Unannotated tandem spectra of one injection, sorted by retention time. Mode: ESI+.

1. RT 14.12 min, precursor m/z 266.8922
80.945  84, 90.975  999, 123.963  110, 125.133  99, 138.991  70, 156.944  59,
180.840  59, 207.017  84, 209.066  106, 244.034  99

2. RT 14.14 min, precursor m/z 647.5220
437.324  41, 438.329  37, 439.342  28, 440.339  15, 474.341  12, 644.504  18,
644.576  13, 645.493  40, 645.560  12, 647.522  999

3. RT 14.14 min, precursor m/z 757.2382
228.978  936, 229.982  131, 230.975  310, 324.921  999, 326.919  291, 409.016  161,
420.861  177, 493.113  156, 753.584  144, 757.239  411

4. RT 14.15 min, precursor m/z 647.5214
191.154  10, 203.127  10, 260.130  11, 437.326  75, 438.330  14, 439.340  33,
440.336  16, 644.564  19, 645.441  12, 647.523  999

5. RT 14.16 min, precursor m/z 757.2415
228.980  758, 230.974  291, 250.905  167, 324.920  999, 326.919  574, 409.016  217,
753.574  334, 754.577  239, 755.526  162, 757.240  892

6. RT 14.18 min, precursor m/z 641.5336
80.058  25, 89.059  20, 135.119  31, 226.954  27, 280.138  19, 638.305  19,
638.892  21, 639.517  552, 639.600  19, 641.533  999

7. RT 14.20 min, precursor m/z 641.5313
135.116  30, 191.176  22, 302.317  23, 311.299  31, 437.321  48, 638.503  30,
639.373  29, 639.401  32, 639.517  685, 641.532  999

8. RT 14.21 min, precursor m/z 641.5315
135.113  70, 226.959  28, 311.299  38, 417.357  29, 437.318  25, 639.516  999,
641.531  843

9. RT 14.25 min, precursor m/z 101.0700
82.935  58, 101.070  999

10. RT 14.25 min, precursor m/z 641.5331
191.183  40, 226.915  26, 311.292  21, 457.285  27, 639.289  26, 639.390  31,
639.518  999, 641.531  961

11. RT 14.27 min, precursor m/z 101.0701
82.935  130, 101.070  999

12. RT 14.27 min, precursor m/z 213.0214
95.010  57, 130.087  166, 148.980  140, 153.052  66, 162.994  181, 168.972  57,
171.948  61, 172.067  61, 172.981  57, 213.019  999

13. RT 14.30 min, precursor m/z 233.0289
107.966  96, 123.053  100, 141.974  148, 150.975  999, 158.121  104, 158.971  88,
173.994  730, 187.882  124, 192.149  132, 210.889  104

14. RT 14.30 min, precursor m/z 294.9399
90.972  236, 107.035  111, 136.983  134, 158.963  999, 184.918  120, 210.902  194,
226.956  190, 270.922  102, 272.028  171, 272.072  97

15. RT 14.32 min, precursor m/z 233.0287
90.974  58, 122.969  106, 148.974  74, 149.984  101, 150.974  343, 173.945  77,
173.992  999, 190.987  62, 210.902  154, 233.029  195

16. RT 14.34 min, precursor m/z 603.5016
197.005  36, 226.953  39, 259.057  35, 311.274  37, 393.300  39, 425.124  37,
600.464  40, 601.449  83, 601.513  40, 603.493  999

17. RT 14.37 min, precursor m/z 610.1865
239.096  330, 240.097  251, 241.099  290, 267.008  295, 299.063  679, 355.074  959,
357.071  492, 420.006  276, 607.503  418, 610.189  999

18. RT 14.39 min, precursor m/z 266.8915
90.975  999, 123.946  77, 134.027  96, 137.133  116, 141.975  100, 163.912  85,
166.000  127, 190.084  93, 206.021  193, 224.021  96

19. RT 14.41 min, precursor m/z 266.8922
90.973  999, 140.992  91, 146.979  53, 169.091  136, 183.003  98, 184.006  49,
244.019  117, 245.037  83, 265.145  114

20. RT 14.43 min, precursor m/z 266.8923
90.975  999, 102.127  115, 107.966  120, 121.970  147, 146.978  129, 159.093  101,
192.994  115, 199.073  147, 207.020  106, 244.873  189

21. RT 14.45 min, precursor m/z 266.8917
90.975  999, 91.976  58, 98.982  109, 123.962  211, 146.982  91, 149.060  80,
165.088  80, 206.021  150, 242.019  80, 265.057  58

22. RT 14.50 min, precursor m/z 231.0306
123.094  87, 148.976  667, 150.977  98, 158.970  118, 171.946  91, 171.993  999,
173.996  83, 189.022  71, 190.003  87, 231.031  368

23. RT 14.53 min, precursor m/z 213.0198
115.058  62, 130.090  58, 148.979  250, 158.968  46, 162.993  769, 164.987  113,
172.989  160, 189.007  71, 191.027  113, 213.020  999

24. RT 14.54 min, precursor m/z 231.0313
148.977  999, 150.975  129, 158.973  170, 163.005  43, 171.054  43, 171.994  891,
172.996  65, 173.990  123, 208.000  39, 231.032  284

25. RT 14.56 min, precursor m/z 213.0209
135.055  43, 158.970  78, 162.994  740, 164.991  110, 171.947  45, 172.986  111,
190.014  30, 191.028  138, 201.005  33, 213.022  999

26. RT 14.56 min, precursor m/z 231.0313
90.976  47, 148.979  524, 150.976  99, 158.978  64, 171.992  999, 172.995  61,
173.995  160, 181.003  59, 190.008  81, 231.032  240

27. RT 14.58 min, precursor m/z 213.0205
97.005  54, 130.088  108, 148.977  94, 150.977  74, 158.974  68, 162.846  40,
162.992  590, 165.002  56, 172.986  106, 213.022  999

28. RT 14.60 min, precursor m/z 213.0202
148.977  193, 150.977  57, 158.973  45, 162.992  564, 164.988  154, 172.991  115,
189.015  71, 190.005  55, 201.014  40, 213.020  999

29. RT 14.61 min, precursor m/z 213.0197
130.083  25, 148.977  168, 149.985  29, 150.977  31, 162.994  432, 164.989  80,
172.990  81, 189.015  41, 191.024  49, 213.020  999

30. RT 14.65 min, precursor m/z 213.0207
148.977  253, 150.959  22, 150.973  16, 158.973  50, 162.993  670, 163.996  19,
164.990  101, 172.986  97, 191.022  15, 213.020  999

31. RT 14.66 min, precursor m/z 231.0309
148.977  482, 150.976  126, 158.974  138, 160.972  28, 171.993  999, 173.992  85,
184.891  38, 190.003  32, 231.029  227

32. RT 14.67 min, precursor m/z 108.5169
80.937  911, 87.000  338, 87.966  104, 90.946  135, 95.014  156, 96.009  427,
98.949  999, 100.013  156

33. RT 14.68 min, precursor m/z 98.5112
77.997  107, 86.005  74, 87.003  999, 88.002  41, 89.032  21, 90.945  27,
92.946  29, 95.008  72, 96.008  716, 97.010  94

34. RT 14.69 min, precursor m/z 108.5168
77.998  69, 80.017  51, 80.936  46, 86.006  314, 87.003  999, 90.905  60,
96.008  519, 98.013  84, 98.946  85, 99.013  47

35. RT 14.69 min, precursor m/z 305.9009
190.874  157, 212.239  142, 254.883  140, 264.871  203, 282.882  369, 284.891  279,
298.875  140, 300.869  279, 302.866  207, 304.300  999

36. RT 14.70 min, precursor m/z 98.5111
77.996  49, 86.005  48, 87.003  999, 88.003  76, 89.001  21, 90.944  39,
95.010  36, 96.008  704, 97.009  92

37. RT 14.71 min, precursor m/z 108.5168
77.000  68, 77.998  174, 80.930  68, 86.005  469, 87.003  999, 95.011  226,
96.009  649, 98.012  103, 98.945  44, 99.947  33

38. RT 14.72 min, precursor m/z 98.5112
77.997  140, 82.994  20, 86.005  55, 87.003  999, 88.004  77, 90.947  59,
95.010  53, 96.008  663, 97.007  124

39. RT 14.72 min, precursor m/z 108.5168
77.001  65, 77.997  122, 82.997  57, 86.005  279, 87.003  999, 95.010  199,
96.008  759, 98.013  132, 98.945  53, 99.942  52

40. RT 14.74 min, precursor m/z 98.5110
76.997  30, 77.997  143, 86.005  70, 87.003  999, 88.004  69, 90.946  38,
95.011  54, 96.008  891, 97.008  137

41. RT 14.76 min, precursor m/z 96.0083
83.992  105, 84.077  55, 85.009  72, 86.006  63, 88.936  25, 89.991  74,
90.949  53, 91.995  63, 92.998  999, 96.006  76

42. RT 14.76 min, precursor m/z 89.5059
77.997  78, 86.005  94, 87.003  999

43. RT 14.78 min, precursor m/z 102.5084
79.017  424, 88.022  999, 89.024  23, 90.999  24, 91.028  21, 97.027  496,
99.005  31, 100.005  27

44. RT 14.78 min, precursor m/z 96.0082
77.940  55, 81.031  82, 83.996  55, 90.945  74, 91.997  77, 92.998  999,
93.065  82, 93.998  69, 96.011  93

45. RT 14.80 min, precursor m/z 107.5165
77.000  999, 77.995  310, 85.050  688, 88.948  580, 90.948  378, 93.020  459,
95.010  918, 102.002  446, 104.032  567, 105.038  635

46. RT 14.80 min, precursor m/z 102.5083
79.017  328, 88.022  999, 91.001  38, 97.027  644

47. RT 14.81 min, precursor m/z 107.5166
75.006  360, 84.015  360, 86.005  886, 88.963  247, 88.989  258, 90.950  381,
93.017  855, 95.008  999, 96.032  381, 99.014  268

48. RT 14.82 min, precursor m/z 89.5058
77.997  83, 86.006  82, 87.003  999

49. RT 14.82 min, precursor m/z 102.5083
79.016  412, 88.022  999, 91.026  38, 97.027  476, 100.006  47, 100.031  39

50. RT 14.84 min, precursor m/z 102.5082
79.017  441, 88.022  999, 91.026  55, 97.027  446

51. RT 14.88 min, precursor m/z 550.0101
115.960  190, 117.958  45, 133.971  126, 321.928  50, 525.996  78, 526.994  999,
527.495  180, 527.996  43, 538.497  97, 539.003  49

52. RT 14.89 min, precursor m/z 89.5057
77.998  74, 86.005  82, 87.003  999

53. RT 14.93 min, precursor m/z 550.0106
115.957  221, 133.970  194, 470.987  53, 525.996  84, 526.995  999, 527.492  164,
527.988  130, 528.994  56, 538.504  120, 539.505  47

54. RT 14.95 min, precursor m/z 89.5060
77.998  80, 86.006  117, 87.003  999

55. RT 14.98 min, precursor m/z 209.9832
84.960  999, 90.944  290, 102.972  354, 125.989  285, 126.989  285, 143.996  612,
162.011  336, 167.965  313, 188.994  290, 203.938  304

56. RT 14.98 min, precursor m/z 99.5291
77.998  116, 78.997  21, 86.006  85, 87.003  999, 88.004  97, 90.947  125,
96.009  524, 97.009  47, 97.969  42

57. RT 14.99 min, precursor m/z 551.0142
115.960  174, 133.969  191, 185.955  89, 247.933  135, 526.000  108, 526.993  999,
527.491  321, 528.000  211, 536.998  104, 538.000  137

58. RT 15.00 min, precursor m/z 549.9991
115.959  131, 133.971  121, 175.987  62, 525.989  47, 526.497  50, 526.995  999,
527.492  240, 527.990  131, 528.988  44, 537.001  60

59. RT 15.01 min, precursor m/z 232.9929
90.947  428, 132.958  361, 150.969  537, 161.962  369, 178.919  281, 190.991  348,
191.974  999, 192.983  357, 209.000  437, 209.981  479

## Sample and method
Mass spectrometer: maXis
Study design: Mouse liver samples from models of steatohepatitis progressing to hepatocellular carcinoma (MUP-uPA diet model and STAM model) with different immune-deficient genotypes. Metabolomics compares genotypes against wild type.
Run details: run type: blank
Project: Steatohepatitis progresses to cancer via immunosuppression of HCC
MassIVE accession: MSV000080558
